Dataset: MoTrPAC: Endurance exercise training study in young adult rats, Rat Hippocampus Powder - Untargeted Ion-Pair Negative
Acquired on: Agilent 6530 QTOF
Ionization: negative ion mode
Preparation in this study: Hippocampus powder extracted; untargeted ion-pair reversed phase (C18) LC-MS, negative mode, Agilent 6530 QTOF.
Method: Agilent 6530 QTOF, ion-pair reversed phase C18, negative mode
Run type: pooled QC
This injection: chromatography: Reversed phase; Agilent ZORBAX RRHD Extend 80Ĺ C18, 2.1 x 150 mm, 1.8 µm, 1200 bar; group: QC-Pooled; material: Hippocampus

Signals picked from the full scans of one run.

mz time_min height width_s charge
654.004 10.59 1.2e3 9 -
898.096 10.59 1.1e3 8 -
1064.088 10.61 1.1e3 4 1
622.992 10.62 2.7e3 6 -
191.020 10.62 1.9e3 14 -
1086.061 10.62 1.3e3 5 -
820.047 10.62 1.2e3 6 -
347.149 10.62 1.1e3 6 -
218.031 10.64 2.8e3 7 -
645.013 10.64 1.3e3 7 -
146.966 10.66 4.0e3 11 -
887.117 10.66 2.6e3 8 1
686.034 10.66 1.9e3 8 1
707.969 10.66 1.6e3 6 -
909.098 10.66 1.5e3 6 1
543.965 10.66 1.3e3 10 -
686.140 10.67 1.4e3 8 -
558.065 10.69 3.1e3 7 -
497.066 10.71 2.9e3 6 1
533.173 10.71 2.4e3 8 -
869.129 10.71 1.3e3 5 -
1035.173 10.72 2.0e3 8 1
891.108 10.72 1.5e3 6 1
828.116 10.72 1.4e3 6 1
1057.154 10.72 1.3e3 8 -
482.962 10.72 1.2e3 10 -
544.050 10.76 2.8e3 6 -
621.038 10.76 2.6e3 8 1
630.087 10.76 2.3e3 5 -
745.035 10.76 1.4e3 8 -
660.013 10.77 1.9e3 7 -
514.040 10.77 1.4e3 8 1
1127.200 10.77 1.3e3 6 -
732.104 10.77 1.3e3 9 -
312.999 10.79 1.2e3 7 -
707.078 10.81 3.5e3 5 1
729.060 10.81 1.2e3 5 -
1072.110 10.81 9.8e2 5 -
1006.165 10.82 2.8e3 5 1
1028.145 10.82 2.6e3 5 1
